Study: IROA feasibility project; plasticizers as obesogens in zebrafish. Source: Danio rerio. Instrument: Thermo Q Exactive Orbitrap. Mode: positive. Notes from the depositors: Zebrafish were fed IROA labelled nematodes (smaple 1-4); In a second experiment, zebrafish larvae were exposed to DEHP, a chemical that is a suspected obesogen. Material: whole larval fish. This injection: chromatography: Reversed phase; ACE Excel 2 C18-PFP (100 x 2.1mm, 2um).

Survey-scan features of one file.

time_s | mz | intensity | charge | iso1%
219 | 114.971 | 4.3e4 | - | -
226 | 90.976 | 9.2e4 | - | -
227 | 224.110 | 4.4e4 | - | -
227 | 88.076 | 9.2e4 | - | -
228 | 232.128 | 8.0e4 | - | -
229 | 76.039 | 4.4e4 | - | -
230 | 204.133 | 4.9e4 | - | -
232 | 90.976 | 9.0e4 | - | -
239 | 88.076 | 9.0e4 | - | -
240 | 139.087 | 6.2e4 | - | -
245 | 167.977 | 9.8e4 | - | -
249 | 116.528 | 4.5e4 | - | -
249 | 99.044 | 1.2e5 | 1 | 8
249 | 139.037 | 8.7e4 | - | -
250 | 117.055 | 3.5e4 | - | -
251 | 151.096 | 1.2e5 | 1 | 9
251 | 90.976 | 9.3e4 | - | -
252 | 168.122 | 3.7e4 | - | -
258 | 88.076 | 9.1e4 | - | -
262 | 146.029 | 5.7e4 | - | -
264 | 90.976 | 1.0e5 | - | -
265 | 79.520 | 8.5e4 | - | -
266 | 118.942 | 3.7e4 | - | -
273 | 102.034 | 3.0e5 | - | -
273 | 134.986 | 3.8e4 | - | -
276 | 106.992 | 5.8e4 | - | -
277 | 115.039 | 3.6e4 | - | -
283 | 200.972 | 6.7e4 | - | -
283 | 190.002 | 5.8e4 | - | -
287 | 79.520 | 8.3e4 | - | -
288 | 140.961 | 4.4e4 | - | -
289 | 125.002 | 5.8e4 | - | -
292 | 157.973 | 9.8e4 | - | -
293 | 90.976 | 8.9e4 | - | -
295 | 79.520 | 7.7e4 | - | -
295 | 204.122 | 7.4e4 | 1 | 13
296 | 97.008 | 4.6e4 | - | -
297 | 100.112 | 4.9e4 | - | -
297 | 163.964 | 4.2e4 | - | -
298 | 137.987 | 1.1e5 | - | -
